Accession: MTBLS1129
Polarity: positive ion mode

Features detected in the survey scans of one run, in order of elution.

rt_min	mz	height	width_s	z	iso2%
3.33	705.483	1.2e4	2	-	-
3.33	651.131	1.1e4	4	-	-
3.33	830.597	7.1e3	3	-	-
3.33	857.369	5.6e3	4	-	-
3.33	996.505	4.3e3	5	-	-
3.33	846.070	2.2e4	5	-	-
3.33	846.272	1.5e4	5	-	-
3.33	939.850	1.3e4	4	-	-
3.33	766.702	8.7e3	4	-	-
3.33	830.511	7.0e3	3	-	-
3.33	846.470	6.5e3	4	-	-
3.33	714.645	6.0e3	3	-	-
3.33	905.917	5.8e3	4	-	-
3.33	664.609	4.9e3	3	-	-
3.33	767.011	4.7e3	3	-	-
3.33	857.573	4.6e3	4	-	-
3.33	591.645	3.9e3	3	3	-
3.34	769.154	3.1e4	3	-	-
3.34	939.734	1.0e4	5	-	-
3.34	769.610	8.0e3	6	-	-
3.34	766.856	7.2e3	5	-	-
3.34	779.613	6.1e3	3	-	-
3.34	712.152	6.0e3	3	-	-
3.34	857.470	4.9e3	4	-	-
3.34	830.761	4.7e3	4	-	-
3.34	664.745	4.2e3	3	-	-
3.34	651.362	4.0e3	3	-	-
3.34	705.147	2.9e4	3	-	-
3.34	769.335	2.6e4	3	-	-
3.34	705.310	2.5e4	5	-	-
3.34	845.964	2.2e4	2	-	-
3.34	651.286	5.6e3	4	-	-
3.34	576.372	5.2e3	4	1	-
3.34	705.643	4.3e3	4	-	-
3.35	769.518	1.3e4	4	-	-
3.35	940.184	9.6e3	6	-	-
3.35	467.301	6.7e3	2	2	-
3.35	769.698	4.4e3	5	-	-
3.35	715.510	4.1e3	3	-	-
3.35	750.462	2.3e4	3	1	9
3.35	772.440	6.6e3	3	1	-
3.35	940.298	6.5e3	5	-	-
3.35	592.368	4.7e3	3	-	-
3.36	705.140	2.5e4	2	-	-
3.36	240.150	1.5e4	2	-	-
3.36	939.959	1.4e4	5	-	-
3.36	940.073	1.2e4	5	-	-
3.36	906.100	4.8e3	5	-	-
3.36	536.281	1.7e4	2	2	-
3.36	276.041	9.8e3	3	-	-
3.36	254.060	5.1e3	3	-	-
3.37	712.083	4.4e3	3	-	-
3.37	942.392	8.1e3	3	2	-
3.37	594.546	4.9e3	3	2	-
3.38	489.314	7.6e3	2	2	-
3.39	830.354	7.8e3	3	-	-
3.40	922.619	5.7e3	3	-	-
3.40	656.154	4.1e3	3	-	-
3.41	425.396	3.4e4	2	-	-
3.41	991.248	1.7e4	2	-	-
3.41	933.059	1.2e4	3	-	-
3.41	411.192	9.5e3	2	1	-
3.41	429.183	8.0e3	2	1	-
3.41	754.960	7.3e3	2	-	-
3.41	755.140	5.5e3	2	-	-
3.41	871.348	5.4e3	2	-	-
3.41	922.506	5.4e3	4	-	-
3.41	922.396	4.9e3	3	3	-
3.41	873.346	4.6e3	2	-	-
3.41	463.142	3.9e3	3	-	-
3.42	991.376	1.5e4	3	-	-
3.42	511.327	1.0e4	2	2	-
3.42	991.503	1.0e4	5	-	-
3.42	881.170	7.8e3	4	-	-
3.43	203.063	9.6e3	3	-	-
3.43	387.135	5.3e3	3	-	-
3.43	388.192	4.2e3	2	-	-
3.44	758.429	4.2e3	2	-	-
3.44	933.233	5.0e3	3	-	-
3.44	805.184	4.9e3	3	-	-
3.44	805.388	4.6e3	3	-	-
3.45	411.172	1.3e4	3	1	39
3.45	533.341	1.1e4	3	2	-
3.45	991.438	7.7e3	3	-	-
3.45	199.188	4.1e3	93	-	-
3.45	433.151	4.4e3	2	-	-
3.45	638.360	3.9e3	3	-	-
3.46	991.250	8.6e3	3	-	-
3.46	241.118	5.8e3	3	-	-
3.47	169.048	5.2e3	3	-	-
3.47	555.353	1.3e4	2	2	-
3.47	750.461	7.6e3	3	1	-
3.48	329.185	7.1e3	3	1	-
3.48	834.999	6.0e3	4	-	-
3.48	723.867	5.3e3	5	-	-
3.48	775.425	7.3e3	5	-	-
3.48	775.571	4.9e3	3	-	-
3.49	112.978	1.2e4	102	-	-
3.49	304.247	9.9e3	3	1	-
3.49	775.495	6.8e3	2	-	-
3.49	229.142	4.1e3	3	-	-
3.50	579.845	4.0e3	3	2	-
3.50	577.366	1.3e4	3	2	-
3.50	331.210	8.9e3	4	-	-
3.52	298.046	4.1e4	1	-	-
3.52	198.940	1.5e4	2	-	-
3.52	316.055	1.4e4	2	-	-
3.52	188.919	1.0e4	1	-	-
3.52	318.878	1.0e4	1	-	-
3.52	280.096	4.8e3	2	-	-
3.52	272.933	9.8e3	60	-	-
3.52	185.022	7.0e3	40	-	-
3.53	599.379	1.4e4	2	2	-
3.54	171.148	4.4e4	3	1	-
3.54	193.131	4.0e3	3	-	-
3.55	712.049	1.6e4	3	3	-
3.55	621.393	1.3e4	2	2	-
3.56	678.573	9.8e3	3	-	-
3.56	272.936	9.2e3	3	-	-
3.56	239.969	1.0e4	3	-	-
3.56	847.961	8.7e3	3	2	-
3.56	678.769	8.0e3	3	-	-
3.56	678.973	6.0e3	3	-	-
3.56	847.711	5.4e3	3	2	-
3.56	678.368	4.8e3	3	-	-
3.57	678.374	4.3e3	3	-	-
3.57	359.142	1.9e4	3	1	-
3.57	779.401	4.6e3	3	3	-
3.58	643.406	1.2e4	2	2	-
3.60	695.881	3.2e4	2	2	-
3.60	373.158	2.3e4	2	1	6
3.60	706.871	1.4e4	2	2	-
3.60	665.417	1.3e4	3	2	-
3.60	476.906	1.1e4	3	3	-
3.60	239.966	1.1e4	24	1	-
3.60	613.343	8.9e3	2	2	-
3.60	725.844	4.5e3	2	2	-
3.60	667.896	4.0e3	3	2	-
3.61	714.852	1.4e4	3	2	-
3.61	291.207	8.4e3	3	1	-
3.61	733.827	3.9e3	2	2	-
3.61	236.168	5.3e3	6	-	-
3.62	720.451	1.3e4	4	1	10
3.62	217.104	6.9e3	3	-	-
3.62	576.372	5.9e3	4	1	-
3.62	742.435	4.9e3	4	1	-
3.62	149.060	1.6e4	3	1	-
3.62	687.432	1.1e4	3	2	-
3.62	430.331	1.1e4	3	1	-
3.62	239.969	1.0e4	3	-	-
3.62	118.065	8.2e3	45	-	-
3.62	295.049	5.1e3	3	-	-
3.62	464.300	4.7e3	2	3	-
3.62	721.452	4.6e3	4	1	-
3.63	861.427	7.9e3	3	3	-
3.64	646.575	2.3e4	3	2	-
3.64	646.323	1.6e4	3	2	-
3.64	478.975	6.0e3	3	3	-
3.64	656.060	3.9e3	3	-	-
3.64	709.444	1.2e4	3	2	-
3.65	184.003	1.0e4	124	-	-
3.65	736.397	5.6e3	3	2	-
3.65	231.907	5.5e3	7	-	-
3.65	736.148	4.0e3	3	2	-
3.65	703.572	5.3e3	16	-	-
3.65	331.203	5.1e3	3	-	-
3.65	789.183	4.3e3	3	-	-
3.65	199.188	4.1e3	23	-	-
3.66	493.649	8.4e3	3	3	-
3.66	495.302	4.8e3	2	3	-
3.66	788.929	4.2e3	3	2	-
3.66	731.456	1.1e4	3	2	-
3.67	198.185	3.1e4	194	-	-
3.68	753.470	1.1e4	2	2	-
3.68	508.327	9.9e3	2	3	-
3.68	509.977	4.3e3	3	3	-
3.68	81.521	1.2e4	86	-	-
3.68	884.681	9.3e3	3	-	-
3.68	737.398	8.6e3	3	3	-
3.68	884.879	8.4e3	3	-	-
3.68	884.477	7.8e3	3	1	-
3.68	737.232	7.2e3	3	3	-
3.68	558.364	6.9e3	3	1	-
3.68	885.076	5.1e3	4	-	-
3.68	580.345	4.2e3	3	-	-
3.69	885.084	5.3e3	3	-	-
3.69	90.526	4.8e3	113	-	-
3.69	523.001	1.2e4	3	3	-
3.69	775.485	9.5e3	3	2	-
3.69	524.655	4.9e3	2	3	-
3.72	797.495	8.8e3	3	2	-
3.72	539.327	5.3e3	3	3	-
3.72	537.674	1.2e4	3	3	-
3.72	218.151	4.2e3	25	-	-
3.73	552.353	1.4e4	2	3	-
3.73	819.509	8.6e3	2	2	-
3.73	554.004	5.9e3	3	3	-
3.73	595.347	5.0e3	3	-	-
3.74	272.203	1.2e4	3	1	-
3.74	591.316	4.0e3	3	-	-
3.75	567.029	1.5e4	3	3	-
3.75	279.092	7.9e3	87	-	-
3.75	337.226	6.5e3	3	-	-
3.75	841.523	7.6e3	2	2	-
3.75	568.678	6.8e3	3	3	-
3.76	581.703	1.7e4	2	3	-
3.76	863.534	7.1e3	2	2	-
3.76	326.083	7.1e3	2	1	34
3.76	583.353	6.7e3	2	3	-
3.76	264.121	5.9e3	3	-	-
3.77	914.093	2.8e4	3	1	-
3.77	914.295	2.2e4	3	-	-
3.77	761.743	2.0e4	3	3	-
3.77	913.891	1.9e4	3	1	-
3.77	914.495	1.5e4	3	-	-
3.77	914.692	8.3e3	3	-	-
3.77	913.692	7.6e3	2	-	-
3.77	921.682	5.2e3	3	-	-
3.77	282.907	4.1e3	4	-	-
3.77	773.417	4.0e3	2	-	-
3.78	596.377	1.6e4	2	3	-
3.78	761.583	1.1e4	3	3	-
3.78	885.548	6.5e3	3	2	-
3.78	768.234	5.1e3	3	3	-
3.78	921.884	4.1e3	3	-	-
3.78	342.264	1.3e4	2	1	-
3.78	598.030	5.9e3	3	3	-
3.79	124.086	5.4e3	41	-	-
3.79	611.054	1.5e4	3	3	-
3.79	385.147	1.3e4	3	1	-
3.79	907.562	6.1e3	2	2	-
3.79	612.705	6.0e3	3	3	-
3.80	239.966	1.1e4	18	-	-
3.80	231.907	6.1e3	17	-	-
3.80	158.961	5.5e3	126	-	-
3.80	142.976	2.3e4	103	-	-
3.80	197.173	1.1e4	92	-	-
3.81	625.731	1.4e4	3	3	-
3.81	627.380	6.4e3	3	3	-
3.81	257.975	6.1e3	3	-	-
3.81	929.572	5.6e3	3	2	-
3.82	720.450	1.9e4	3	1	7
3.82	742.433	1.6e4	3	1	-
3.82	640.404	1.3e4	2	3	-
3.82	951.588	5.5e3	3	2	-
3.82	759.571	5.5e3	22	-	-
3.82	642.055	5.4e3	3	3	-
3.82	844.251	4.6e3	3	-	-
3.82	282.903	4.1e3	12	-	-
3.83	844.448	4.6e3	3	-	-
3.83	676.798	4.2e3	3	2	-
3.83	844.049	4.1e3	3	-	-
3.83	655.081	1.3e4	3	3	-
3.83	495.817	4.6e3	3	2	-
3.83	315.178	3.9e3	3	-	-
3.84	758.567	1.3e4	22	-	-
3.84	973.599	5.4e3	3	2	-
3.84	656.731	5.2e3	2	3	-
3.84	496.070	4.5e3	3	-	-
3.85	507.077	5.6e3	3	-	-
3.85	506.827	5.5e3	3	2	-
3.85	671.409	5.1e3	2	3	-
3.85	995.614	5.0e3	3	2	-
3.85	669.755	1.3e4	2	3	-
3.85	398.762	4.4e3	20	-	-
3.86	684.430	1.0e4	3	3	-
3.86	518.082	7.1e3	3	-	-
3.86	519.322	4.8e3	3	-	-
3.86	522.341	1.7e4	3	1	-
3.86	517.833	6.9e3	3	2	-
3.86	686.083	4.8e3	3	3	-
3.86	519.071	4.8e3	3	2	-
3.86	576.616	4.6e3	2	-	-
3.86	866.865	3.9e3	3	-	-
3.87	716.456	4.6e4	3	1	6
3.87	558.363	4.1e4	3	1	5
3.87	772.424	1.1e4	3	1	-
3.87	734.958	1.0e4	2	-	-
3.87	698.443	8.8e3	3	-	-
3.87	530.326	5.1e3	2	-	-
3.87	740.473	4.2e3	2	-	-
3.87	540.350	1.5e4	3	-	-
3.87	699.108	1.0e4	3	3	-
3.87	529.091	9.7e3	2	-	-
3.87	700.756	4.6e3	3	3	-
3.88	699.101	9.6e3	3	3	-
3.88	748.446	9.4e3	7	1	-
3.88	528.839	7.7e3	3	2	-
3.88	530.074	5.8e3	3	2	-
3.88	540.096	1.1e4	2	-	-
3.88	539.845	9.1e3	3	-	-
3.88	541.336	6.7e3	2	-	-
3.88	541.084	6.2e3	2	2	-
3.89	130.967	1.5e4	104	-	-
3.89	713.780	9.9e3	3	3	-
3.89	715.432	4.6e3	3	3	-
3.89	550.853	1.0e4	3	2	-
3.89	728.456	8.8e3	3	3	-
3.89	552.340	8.0e3	3	1	-
3.89	552.090	7.4e3	3	-	-
3.90	551.103	1.2e4	3	-	-
3.90	730.110	4.3e3	3	3	-
3.90	562.109	1.5e4	3	-	-
3.90	563.099	8.0e3	3	2	-
3.91	561.859	1.2e4	2	2	-
3.91	743.133	9.2e3	3	3	-
3.91	563.345	7.9e3	3	1	-
3.91	744.783	4.6e3	2	3	-
3.91	557.853	4.2e3	2	-	-
3.91	562.609	4.2e3	2	-	-
3.91	572.864	1.5e4	3	2	-
3.91	757.807	1.1e4	3	3	-
3.91	573.618	5.3e3	2	-	-
3.91	568.860	4.9e3	3	-	-
3.91	785.597	4.4e3	2	-	-
3.91	568.609	4.4e3	2	2	-
3.92	401.153	1.7e4	3	1	-
3.92	760.581	1.5e4	20	-	-
3.92	574.353	1.0e4	3	1	-
3.92	574.105	8.7e3	3	2	-
3.93	573.117	1.7e4	3	-	-
3.93	759.460	4.9e3	3	-	-
3.93	584.123	2.0e4	3	-	-
3.93	583.871	1.5e4	3	2	-
3.93	585.360	1.1e4	3	1	-
3.93	585.110	9.9e3	3	2	-
3.93	772.481	9.6e3	3	3	-
3.93	584.624	5.6e3	3	-	-
3.93	579.865	4.7e3	2	-	-
3.93	579.613	4.1e3	3	2	-
3.94	780.550	4.8e3	19	-	-
3.94	774.129	4.6e3	3	3	-
3.94	595.128	2.3e4	3	-	-
3.94	594.878	1.7e4	3	2	-
3.94	596.368	1.3e4	3	1	-
3.94	596.117	1.1e4	3	2	-
3.94	787.156	9.3e3	3	3	-
3.94	595.630	6.7e3	3	-	-
3.94	789.143	5.6e3	3	-	-
3.94	761.591	5.6e3	7	-	-
3.94	590.871	5.0e3	3	-	-
3.94	597.617	4.5e3	3	-	-
3.94	590.619	4.2e3	2	2	-
3.95	801.834	1.1e4	2	3	-
3.95	601.878	7.9e3	2	-	-
3.95	803.487	6.2e3	3	-	-
3.95	606.136	2.6e4	3	-	-
3.95	605.884	2.2e4	3	2	-
3.95	607.372	1.5e4	3	1	-
3.95	607.124	1.2e4	3	2	-
3.95	606.635	8.5e3	3	-	-
3.95	784.582	7.0e3	20	-	-
3.95	782.565	6.3e3	10	1	-
3.95	601.627	5.5e3	3	2	-
3.95	607.876	5.0e3	2	2	-
3.95	787.603	4.6e3	17	-	-
3.96	617.142	3.1e4	3	-	-
3.96	618.381	1.5e4	3	-	-
3.96	612.883	6.9e3	2	-	-
3.96	608.624	6.1e3	2	-	-
3.96	803.479	4.3e3	4	-	-
3.96	616.889	2.2e4	3	2	-
3.96	618.129	1.3e4	3	2	-
3.96	816.505	1.2e4	3	3	-
3.96	617.643	1.0e4	3	-	-
3.96	612.632	5.6e3	2	2	-
3.96	818.163	5.6e3	3	3	-
3.96	618.882	4.9e3	3	-	-
3.96	619.376	4.6e3	3	2	-
3.97	628.150	3.7e4	2	-	-
3.97	629.388	1.8e4	3	1	-
3.97	629.136	1.6e4	2	2	-
3.97	619.629	6.6e3	2	-	-
3.97	623.640	5.5e3	3	2	-
3.97	505.924	4.8e3	2	-	-
3.97	785.587	4.8e3	9	-	-
3.97	627.897	2.7e4	3	2	-
3.97	831.182	1.3e4	3	3	-
3.97	628.650	1.3e4	3	-	-
3.97	623.891	8.3e3	3	-	-
3.97	630.635	7.8e3	3	-	-
3.97	832.840	6.0e3	3	3	-
3.97	629.887	5.5e3	3	2	-
3.97	506.125	5.5e3	2	-	-
3.97	507.114	5.5e3	2	-	-
3.97	506.913	5.4e3	2	1	-
3.98	639.157	4.3e4	2	-	-
3.98	845.859	1.6e4	3	3	-
3.98	515.921	9.4e3	3	-	-
3.98	634.897	9.2e3	3	-	-
3.98	515.719	8.4e3	3	-	-
3.98	634.649	7.2e3	3	2	-
3.98	516.122	6.8e3	2	-	-
3.98	848.178	6.4e3	3	-	-
3.98	515.131	6.2e3	3	-	-
3.98	761.587	5.8e3	4	-	-
3.98	638.904	3.1e4	2	2	-
3.98	640.394	2.4e4	3	-	-
3.98	640.144	1.8e4	2	2	-
3.98	639.656	1.5e4	2	-	-
